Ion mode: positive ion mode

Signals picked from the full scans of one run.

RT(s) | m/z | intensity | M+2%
89 | 261.055 | 2.8e1 | -
89 | 452.981 | 2.5e1 | -
89 | 320.145 | 2.1e1 | -
89 | 451.986 | 1.8e1 | -
89 | 406.151 | 3.6e1 | -
89 | 263.957 | 3.5e1 | -
89 | 886.940 | 9.1e0 | -
90 | 175.024 | 5.2e1 | -
90 | 409.025 | 3.6e1 | -
90 | 673.180 | 3.1e1 | -
90 | 682.917 | 3.1e1 | -
90 | 193.032 | 2.5e1 | -
90 | 140.010 | 2.1e1 | -
90 | 875.947 | 2.0e1 | -
90 | 148.060 | 1.7e1 | -
90 | 106.050 | 1.2e1 | -
90 | 485.030 | 1.1e1 | -
90 | 431.954 | 1.0e1 | -
90 | 230.991 | 4.9e1 | -
90 | 391.989 | 3.8e1 | -
90 | 187.106 | 3.4e1 | -
90 | 263.960 | 2.9e1 | -
91 | 348.075 | 3.1e1 | -
91 | 116.070 | 1.1e1 | -
91 | 246.954 | 1.0e1 | -
91 | 201.959 | 4.4e1 | -
91 | 287.981 | 3.6e1 | -
91 | 291.956 | 3.5e1 | -
92 | 229.157 | 4.5e1 | -
92 | 289.983 | 1.7e1 | -
92 | 202.961 | 1.3e1 | -
92 | 166.076 | 9.8e0 | -
92 | 117.941 | 9.5e0 | -
94 | 113.965 | 3.3e1 | -
94 | 130.966 | 3.0e1 | -
95 | 143.958 | 1.6e1 | -
97 | 228.966 | 3.2e1 | -
97 | 256.964 | 1.6e1 | -
98 | 228.971 | 4.3e1 | -
98 | 130.969 | 3.1e1 | -
98 | 643.154 | 9.1e0 | -
101 | 292.132 | 1.4e1 | -
101 | 104.106 | 9.1e0 | -
102 | 114.969 | 1.2e1 | -
105 | 143.959 | 2.5e1 | -
106 | 145.931 | 1.9e1 | -
106 | 107.951 | 1.1e1 | -
106 | 148.061 | 9.1e0 | -
107 | 111.029 | 1.0e1 | -
108 | 117.936 | 1.7e1 | -
109 | 142.961 | 1.2e1 | -
109 | 643.175 | 3.6e1 | -
109 | 514.131 | 2.6e1 | -
110 | 330.058 | 2.9e1 | -
110 | 219.138 | 1.6e1 | -
110 | 267.063 | 2.5e1 | -
110 | 143.957 | 2.3e1 | -
111 | 344.999 | 1.1e1 | -
112 | 229.160 | 3.6e1 | -
113 | 130.051 | 3.6e1 | -
113 | 275.565 | 2.1e1 | -
113 | 298.567 | 2.0e1 | -
113 | 667.080 | 1.9e1 | -
114 | 346.057 | 4.8e1 | -
114 | 166.060 | 4.6e1 | -
114 | 119.051 | 4.4e1 | -
114 | 189.957 | 4.3e1 | -
114 | 217.955 | 3.5e1 | -
114 | 219.129 | 2.5e1 | -
114 | 115.966 | 1.5e1 | -
115 | 241.157 | 3.9e1 | -
116 | 128.950 | 4.0e1 | -
116 | 142.053 | 3.0e1 | -
117 | 130.968 | 3.9e1 | -
117 | 186.962 | 2.8e1 | -
117 | 159.965 | 1.3e1 | -
119 | 260.161 | 3.1e1 | -
120 | 145.936 | 1.8e1 | -
120 | 219.134 | 4.2e1 | -
120 | 241.154 | 3.1e1 | -
121 | 229.157 | 2.4e1 | -
121 | 128.953 | 4.4e1 | -
121 | 114.971 | 1.2e1 | -
122 | 780.316 | 1.1e1 | -
123 | 288.206 | 2.0e1 | -
123 | 152.058 | 5.0e1 | -
123 | 284.098 | 3.4e1 | -
124 | 143.964 | 1.0e1 | -
125 | 114.964 | 9.8e0 | -
126 | 128.956 | 4.4e1 | -
126 | 307.075 | 1.3e1 | -
127 | 112.956 | 1.1e1 | -
128 | 201.122 | 1.1e1 | -
128 | 100.506 | 1.0e1 | -
128 | 229.153 | 2.6e1 | -
128 | 111.988 | 1.2e1 | -
129 | 275.112 | 1.5e1 | -
129 | 114.970 | 1.5e1 | -
130 | 143.959 | 1.8e1 | -
130 | 139.025 | 1.1e1 | -
132 | 115.965 | 1.4e1 | -
132 | 145.932 | 1.7e1 | -
133 | 568.137 | 2.5e1 | -
133 | 186.961 | 2.4e1 | -
134 | 111.019 | 1.5e1 | -
134 | 112.960 | 1.5e1 | -
134 | 114.969 | 1.0e1 | -
135 | 154.992 | 1.2e1 | -
136 | 203.142 | 3.9e1 | -
136 | 114.975 | 1.6e1 | -
137 | 159.967 | 1.2e1 | -
139 | 186.957 | 2.9e1 | -
139 | 100.510 | 1.2e1 | -
139 | 347.194 | 9.4e0 | -
140 | 117.936 | 1.3e1 | -
140 | 189.123 | 2.5e1 | -
140 | 171.995 | 1.2e1 | -
141 | 283.132 | 2.9e1 | -
141 | 115.966 | 1.5e1 | -
142 | 111.020 | 2.6e1 | -
142 | 117.964 | 9.1e0 | -
143 | 142.972 | 1.0e1 | -
143 | 112.016 | 1.0e1 | -
144 | 376.178 | 1.3e1 | -
145 | 179.052 | 1.4e1 | -
146 | 306.123 | 1.7e1 | -
148 | 247.131 | 4.3e1 | -
149 | 111.987 | 1.5e1 | -
151 | 186.960 | 3.4e1 | -
151 | 112.956 | 1.2e1 | -
151 | 111.982 | 1.6e1 | -
151 | 156.975 | 1.2e1 | -
151 | 112.017 | 1.1e1 | -
152 | 112.960 | 1.3e1 | -
153 | 159.964 | 1.3e1 | -
153 | 131.051 | 4.7e1 | -
153 | 103.056 | 2.6e1 | -
153 | 149.058 | 2.4e1 | -
153 | 107.049 | 1.5e1 | -
155 | 188.042 | 1.8e1 | -
155 | 114.972 | 1.4e1 | -
156 | 379.161 | 3.5e1 | -
156 | 145.930 | 1.7e1 | -
156 | 115.968 | 1.5e1 | -
156 | 434.164 | 5.0e1 | -
156 | 311.123 | 1.7e1 | -
157 | 117.936 | 1.5e1 | -
157 | 111.989 | 1.3e1 | -
158 | 145.931 | 1.7e1 | -
158 | 384.120 | 4.5e1 | -
159 | 112.017 | 9.8e0 | -
159 | 203.142 | 4.6e1 | -
159 | 169.053 | 1.0e1 | -
160 | 195.125 | 1.4e1 | -
160 | 132.104 | 1.2e1 | -
160 | 114.969 | 1.2e1 | -
160 | 140.994 | 1.0e1 | -
162 | 308.094 | 4.1e1 | -
162 | 112.017 | 1.0e1 | -
162 | 182.985 | 9.4e0 | -
163 | 186.958 | 3.4e1 | -
163 | 100.510 | 1.1e1 | -
163 | 156.964 | 1.1e1 | -
164 | 173.130 | 2.4e1 | -
165 | 145.936 | 1.7e1 | -
165 | 279.140 | 2.4e1 | -
166 | 100.507 | 1.2e1 | -
166 | 171.998 | 1.1e1 | -
167 | 142.971 | 1.2e1 | -
168 | 110.019 | 9.1e0 | -
169 | 141.960 | 4.8e1 | -
169 | 111.019 | 2.6e1 | -
171 | 204.144 | 1.1e1 | -
175 | 186.958 | 3.9e1 | -
175 | 360.221 | 1.4e1 | -
176 | 320.136 | 2.8e1 | -
176 | 171.997 | 1.5e1 | -
177 | 111.988 | 1.3e1 | -
177 | 467.086 | 1.2e1 | -
178 | 466.065 | 3.4e1 | -
178 | 430.198 | 2.1e1 | -
178 | 512.095 | 1.7e1 | -
178 | 139.026 | 9.5e0 | -
178 | 159.965 | 1.2e1 | -
178 | 182.973 | 1.0e1 | -
181 | 169.978 | 1.1e1 | -
181 | 112.016 | 1.7e1 | -
182 | 110.021 | 1.3e1 | -
183 | 115.961 | 1.1e1 | -
183 | 100.508 | 1.0e1 | -
183 | 502.132 | 2.7e1 | -
184 | 141.962 | 4.1e1 | 27
184 | 114.970 | 1.0e1 | -
185 | 114.976 | 1.3e1 | -
186 | 253.122 | 2.5e1 | -
186 | 115.967 | 1.6e1 | -
187 | 112.018 | 1.0e1 | -
187 | 169.980 | 1.0e1 | -
187 | 112.956 | 9.5e0 | -
188 | 229.156 | 4.2e1 | -
